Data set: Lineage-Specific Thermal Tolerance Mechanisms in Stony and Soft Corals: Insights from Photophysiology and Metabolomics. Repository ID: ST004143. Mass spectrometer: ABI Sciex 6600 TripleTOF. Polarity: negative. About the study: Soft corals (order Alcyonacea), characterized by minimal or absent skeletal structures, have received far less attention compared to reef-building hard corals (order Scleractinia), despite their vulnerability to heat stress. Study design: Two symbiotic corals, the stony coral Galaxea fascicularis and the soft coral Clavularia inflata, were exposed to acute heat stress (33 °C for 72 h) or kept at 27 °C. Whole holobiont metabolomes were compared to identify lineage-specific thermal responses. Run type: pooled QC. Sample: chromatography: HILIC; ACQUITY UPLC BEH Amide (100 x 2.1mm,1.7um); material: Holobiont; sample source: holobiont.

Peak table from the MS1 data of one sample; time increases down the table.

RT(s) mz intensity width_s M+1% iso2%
143 669.445 1.7e6 3 - -
143 173.036 1.2e6 42 - -
143 480.163 1.2e6 44 - -
143 721.518 1.1e6 4 - -
143 117.029 9.8e5 20 - -
143 83.395 9.5e5 3 - -
143 462.336 7.7e5 3 - -
143 826.597 1.6e7 5 55 13
143 623.330 1.4e7 4 38 -
143 809.582 1.1e7 5 48 12
143 842.596 7.5e6 4 29 28
143 579.305 2.8e6 4 - -
143 113.036 2.2e6 38 - -
143 126.905 2.2e6 18 - -
143 255.088 1.9e6 11 - -
143 722.519 1.7e6 5 - -
143 327.233 1.6e6 7 - -
143 708.508 1.5e6 4 - -
143 902.612 1.4e6 5 - -
143 829.572 1.4e6 5 - -
143 243.099 1.4e6 7 - -
143 270.110 1.4e6 3 - -
143 451.354 1.4e6 4 - -
143 707.503 1.3e6 5 - -
143 884.605 1.2e6 5 76 -
143 866.631 1.2e6 6 - -
143 144.057 1.1e6 45 - -
143 126.031 9.8e5 33 - -
143 695.441 9.3e5 9 - -
143 266.151 8.2e5 6 - -
143 151.026 7.8e5 30 - -
143 659.306 7.3e5 3 - -
144 784.574 8.8e6 4 52 14
144 739.515 4.0e6 4 64 -
144 159.103 3.4e6 18 - -
144 478.365 2.8e6 5 - -
144 869.605 1.7e6 4 - -
144 798.589 1.5e6 3 - -
144 620.232 1.3e6 7 - -
144 117.046 1.3e6 31 - -
144 234.041 1.2e6 39 - -
144 266.067 1.2e6 3 - -
144 868.603 1.2e6 3 - -
144 123.020 1.1e6 44 - -
144 887.621 1.0e6 3 - -
144 74.025 1.0e6 31 - -
144 788.520 7.7e5 5 - -
145 497.168 2.3e6 5 - -
145 169.098 1.8e6 16 - -
145 249.077 1.8e6 4 - -
145 870.619 1.3e6 8 - -
145 98.036 8.5e5 13 - -
145 231.088 8.0e5 8 - -
145 439.354 9.4e6 4 23 -
145 142.087 3.8e6 19 - -
145 808.586 2.6e6 3 - -
145 124.004 2.4e6 5 - -
145 969.523 2.3e6 3 54 -
145 780.523 1.7e6 4 - -
145 738.544 1.4e6 7 - -
145 724.529 8.6e5 4 - -
145 174.020 8.1e5 6 - -
145 433.173 7.7e5 9 - -
145 195.067 6.6e5 6 - -
146 667.410 9.9e6 6 37 14
146 157.052 2.3e6 249 - -
146 136.023 1.1e6 34 - -
146 794.568 1.1e6 3 - -
147 764.524 2.8e6 5 40 -
147 72.993 2.4e6 45 - -
147 700.364 2.2e6 15 - -
147 115.030 2.2e6 36 - -
147 641.413 1.2e6 3 - -
147 483.152 9.7e5 3 - -
147 89.015 1.3e7 48 - -
147 87.009 1.1e7 44 - -
147 241.072 6.3e6 5 23 -
147 182.046 1.4e6 13 - -
147 132.057 1.3e6 36 - -
147 74.004 1.3e6 32 - -
147 274.093 1.2e6 9 - -
147 378.094 8.2e5 16 - -
148 120.009 6.5e6 3 - -
148 99.009 6.3e6 14 - -
148 167.036 4.3e6 11 - -
148 255.233 4.3e6 36 - -
148 432.171 3.6e6 13 - -
148 240.088 3.4e6 3 - -
148 491.223 2.9e6 5 - -
148 191.046 2.7e6 9 - -
148 463.283 2.4e6 22 - -
148 237.088 1.8e6 7 - -
148 213.077 1.7e6 8 - -
148 177.031 1.6e6 9 - -
148 279.233 1.4e6 11 - -
148 233.057 1.1e6 6 - -
148 224.057 1.1e6 9 - -
148 221.057 1.0e6 30 - -
148 309.109 1.0e6 8 - -
148 289.181 8.6e5 6 - -
148 531.183 8.5e5 15 - -
148 142.051 7.7e5 7 - -
148 112.004 7.0e5 7 - -
148 281.249 6.6e5 7 - -
148 93.046 6.6e5 8 - -
149 438.334 1.0e7 3 27 -
149 411.323 6.8e6 3 21 -
149 489.347 5.8e6 3 - -
149 766.539 4.9e6 5 53 22
149 360.039 4.4e6 7 - -
149 462.335 4.0e6 3 - -
149 870.624 3.3e6 5 53 -
149 796.586 2.5e6 4 54 -
149 853.610 2.2e6 5 - -
149 133.052 1.6e6 44 - -
149 856.600 1.3e6 12 - -
149 171.068 1.3e6 46 - -
149 725.513 1.2e6 3 - -
149 310.116 1.2e6 4 - -
149 172.958 1.0e6 7 - -
149 639.379 1.0e6 4 - -
149 715.310 6.8e5 8 - -
149 135.020 1.4e7 38 - -
149 82.041 4.7e6 38 - -
149 696.044 1.0e6 4 - -
149 247.073 8.7e5 8 - -
149 165.031 8.6e5 15 - -
150 141.017 4.3e6 23 - -
150 280.058 3.5e6 7 - -
150 496.158 2.2e6 38 - -
150 115.051 2.2e6 38 - -
150 181.062 1.8e6 7 - -
150 796.513 1.7e6 4 - -
150 559.474 1.7e6 5 - -
150 250.095 1.6e6 4 - -
150 193.087 1.1e6 15 - -
150 936.576 9.6e5 9 - -
150 497.325 8.9e5 11 - -
150 146.036 7.2e5 12 - -
151 886.619 2.5e6 5 62 -
151 812.582 2.4e6 5 50 -
151 119.025 1.9e6 46 - -
151 234.065 1.6e6 5 - -
151 126.056 1.6e6 41 - -
151 86.025 1.5e6 38 - -
151 155.021 6.9e5 6 - -
151 782.534 6.3e6 5 51 -
151 301.217 4.7e6 13 - -
151 481.293 1.3e6 16 - -
151 246.008 1.2e6 24 - -
151 681.350 1.2e6 14 - -
151 1018.586 1.1e6 13 - -
151 547.474 1.1e6 3 - -
151 254.078 8.9e5 9 - -
151 316.068 8.6e5 6 - -
151 695.044 7.8e5 5 - -
151 169.016 7.2e5 7 - -
151 97.004 7.0e5 7 - -
152 957.557 1.4e7 14 59 24
152 725.211 3.0e6 6 57 27
152 869.604 2.3e6 5 - -
152 1000.563 2.2e6 15 62 -
152 159.020 1.6e6 32 - -
152 163.051 1.5e6 10 - -
152 449.231 1.4e6 10 - -
152 277.217 1.2e6 15 - -
152 183.016 1.1e6 9 - -
152 246.062 9.8e5 14 - -
152 810.565 9.7e5 4 - -
152 480.310 9.4e5 4 - -
152 178.051 9.0e5 7 - -
152 208.062 8.3e5 24 - -
152 164.047 7.5e5 11 - -
152 1013.547 7.2e5 7 - -
152 943.543 6.7e5 6 - -
152 205.062 8.9e6 5 - -
152 342.034 5.7e6 5 - -
152 342.265 3.9e6 3 - -
152 571.280 3.5e6 6 33 -
152 418.021 3.1e6 5 - -
152 320.053 2.9e6 4 - -
152 254.055 2.1e6 4 - -
152 402.043 1.7e6 4 - -
152 798.528 1.6e6 16 - -
152 174.041 1.6e6 5 - -
152 126.020 1.4e6 7 - -
152 133.004 1.4e6 5 - -
152 269.078 1.4e6 20 - -
152 469.294 1.3e6 14 - -
152 865.510 1.2e6 5 - -
152 549.489 1.2e6 5 - -
152 637.288 1.1e6 13 - -
152 519.442 9.8e5 3 - -
152 232.073 9.2e5 3 - -
152 206.046 9.0e5 18 - -
152 937.586 8.7e5 8 - -
152 96.057 8.6e5 29 - -
152 281.089 7.6e5 3 - -
152 166.041 7.5e5 10 - -
152 311.223 7.4e5 16 - -
153 931.542 1.2e7 9 57 -
153 204.051 6.5e6 5 - -
153 929.527 6.0e6 11 57 -
153 627.285 5.8e6 6 36 -
153 397.136 5.2e6 12 - -
153 275.202 4.9e6 11 21 -
153 673.345 4.6e6 11 35 29
153 286.042 4.1e6 5 - -
153 812.243 3.9e6 4 54 36
153 267.047 3.2e6 5 - -
153 509.289 2.2e6 5 - -
153 311.296 2.0e6 6 - -
153 535.474 1.9e6 5 - -
153 145.051 1.4e6 24 - -
153 655.334 1.3e6 11 - -
153 465.299 1.3e6 7 - -
153 361.115 1.2e6 20 - -
153 989.550 1.2e6 9 - -
153 285.207 1.1e6 20 - -
153 158.036 1.1e6 34 - -
153 533.457 1.1e6 5 - -
153 787.513 1.0e6 12 - -
153 124.004 1.0e6 13 - -
153 467.242 1.0e6 11 - -
153 734.549 1.0e6 4 - -
153 555.240 9.7e5 10 - -
153 256.237 9.5e5 23 - -
153 671.329 9.1e5 7 - -
153 346.063 8.9e5 3 - -
153 121.041 7.8e5 16 - -
153 491.179 7.2e5 3 - -
154 201.026 1.5e7 13 13 16
154 537.489 4.2e6 5 43 -
154 199.988 2.9e6 8 - -
154 283.264 2.7e6 11 - -
154 366.131 2.3e6 22 - -
154 521.458 2.2e6 5 - -
154 415.146 2.0e6 13 - -
154 551.505 1.7e6 4 - -
154 80.002 8.4e5 9 - -
154 148.040 7.6e5 10 - -
154 839.496 6.7e5 3 - -
154 297.280 6.7e5 5 - -
154 184.010 7.5e6 12 - -
154 237.055 6.0e6 5 - -
154 523.474 4.8e6 5 37 -
154 171.103 3.8e6 7 - -
154 225.055 2.5e6 4 - -
154 129.056 2.4e6 11 - -
154 650.190 1.5e6 5 - -
154 185.011 1.4e6 16 - -
154 400.144 1.4e6 21 - -
154 197.022 1.3e6 9 - -
154 174.993 1.1e6 11 - -
154 976.562 8.7e5 3 - -
154 701.367 7.2e5 3 - -
155 667.205 1.3e7 7 53 26
155 483.274 7.5e6 3 22 -
155 509.458 6.6e6 4 38 -
155 194.050 5.5e6 5 - -
155 330.083 4.3e6 5 - -
155 495.442 4.0e6 5 36 -
155 312.073 3.1e6 5 - -
155 507.442 2.4e6 5 37 -
155 128.072 2.3e6 5 - -
155 268.083 1.7e6 5 - -
155 186.008 1.2e6 12 - -
155 467.411 1.2e6 4 - -
155 222.041 1.1e6 5 - -
155 531.168 1.1e6 9 - -
155 242.032 1.0e6 9 - -
155 224.093 9.4e5 9 - -
155 398.139 9.2e5 11 - -
156 254.071 1.2e7 4 7 -
156 481.258 1.1e7 3 24 -
156 535.305 6.8e6 3 - -
156 699.360 5.9e6 15 - -
156 96.960 5.3e6 6 - -
156 607.184 3.4e6 7 58 -
156 1017.578 2.0e6 15 - -
156 182.049 2.0e6 5 - -
156 155.083 1.5e6 6 - -
156 225.077 7.8e5 4 - -
156 1045.566 7.1e5 3 - -
156 107.044 7.0e5 13 - -
156 955.543 9.8e6 15 62 -
156 481.427 4.1e6 4 29 -
156 1015.564 2.4e6 13 51 -
156 583.317 2.2e6 4 - -
156 983.574 1.8e6 6 60 -
156 493.427 1.8e6 7 41 -
156 695.441 1.6e6 3 - -
156 218.026 1.5e6 4 - -
156 463.303 1.4e6 14 - -
157 230.026 7.9e6 5 - -
157 92.928 5.7e6 3 - -
157 457.114 3.6e6 3 - -
157 232.023 2.7e6 5 - -
157 110.168 1.6e6 3 - -
157 828.576 1.4e6 6 - -
157 159.966 1.2e6 4 - -
157 194.956 1.2e6 5 - -
158 1019.549 7.9e6 4 64 73
158 176.981 3.7e6 5 - -
158 192.959 3.5e6 5 - -
158 507.320 2.8e6 3 - -
158 178.978 1.3e6 5 - -
158 667.410 1.2e7 3 45 11
158 1005.535 6.2e6 4 57 47
158 110.393 3.8e6 3 18 -
158 110.281 2.5e6 3 - -
158 107.502 1.6e6 5 - -
158 878.569 1.5e6 4 - -
158 121.052 1.1e6 20 - -
158 349.202 9.5e5 13 - -
158 155.866 8.7e5 20 - -
159 94.925 8.7e6 3 - -
159 110.170 5.3e6 3 - -
159 241.031 4.2e6 11 - -
159 521.289 2.5e6 4 - -
159 1051.485 2.2e6 3 - -
159 1053.488 2.1e6 3 - -
159 590.260 1.8e6 5 - -
159 342.119 1.7e6 18 - -
159 185.046 1.5e6 53 - -
159 153.869 1.2e6 21 - -
159 579.284 1.1e6 4 - -
159 406.126 1.1e6 37 - -
159 386.068 8.5e5 3 - -
159 569.300 8.2e5 3 - -
159 188.057 8.0e5 9 - -
160 979.519 1.2e7 4 55 61
160 367.115 7.6e6 17 22 -
160 107.279 4.2e6 3 22 -
160 215.033 3.6e6 26 - -
160 687.338 2.7e6 9 46 -
160 549.227 2.5e6 5 - -
160 384.070 2.4e6 8 - -
160 263.031 2.0e6 20 - -
160 575.227 2.0e6 4 - -
160 830.584 1.9e6 10 50 -
160 355.115 1.7e6 14 - -
160 567.285 1.2e6 3 - -
160 137.892 1.1e6 8 - -
160 333.207 9.5e5 8 - -
160 613.244 1.3e7 3 18 27
160 705.290 6.6e6 7 - -
160 462.299 5.2e6 15 - -
160 270.110 2.9e6 6 - -
160 107.391 2.5e6 4 - -
160 649.208 2.5e6 3 - -
160 228.028 2.3e6 14 - -
160 353.099 2.3e6 5 - -
160 210.041 2.2e6 23 - -
160 577.269 1.6e6 5 - -
160 176.035 1.5e6 5 - -
160 300.066 1.3e6 5 - -
160 155.046 1.0e6 8 - -
160 107.725 1.0e6 5 - -
160 575.253 1.0e6 3 - -
160 221.104 9.9e5 11 - -
160 681.290 9.2e5 7 - -
160 90.018 8.9e5 8 - -
160 337.104 8.5e5 21 - -
161 222.018 1.4e7 11 8 37
161 124.991 1.2e7 9 - -
161 87.009 7.7e6 6 - -
161 107.615 3.4e6 4 - -
161 135.895 3.0e6 9 - -
161 489.126 2.9e6 5 - -
161 107.727 2.2e6 3 - -
161 243.099 2.1e6 6 - -
161 243.992 1.8e6 13 - -
161 651.206 1.8e6 3 - -
161 152.047 1.6e6 5 - -
161 665.185 1.4e6 3 - -
161 336.043 1.2e6 5 - -
161 123.902 1.2e6 8 - -
161 216.981 1.2e6 5 - -
161 107.836 1.1e6 3 - -
161 88.015 1.0e6 16 - -
161 231.087 1.0e6 3 - -
161 220.048 8.3e5 3 - -
161 577.243 7.7e5 7 - -
162 525.090 9.9e6 3 33 68
162 707.307 9.5e6 9 41 36
162 71.463 2.2e6 5 - -
162 657.140 2.1e6 5 52 47
162 529.085 1.8e6 4 - -
162 132.900 1.5e6 9 - -
162 206.022 1.4e6 22 - -
162 953.503 1.1e6 3 - -
162 71.574 1.1e6 4 - -
162 107.838 1.0e6 3 - -
162 689.336 1.0e6 9 - -
162 159.043 8.6e5 9 - -
162 183.042 7.4e5 8 - -
162 448.284 7.1e5 5 - -
162 153.031 7.0e5 5 - -
162 83.025 1.6e7 3 - -
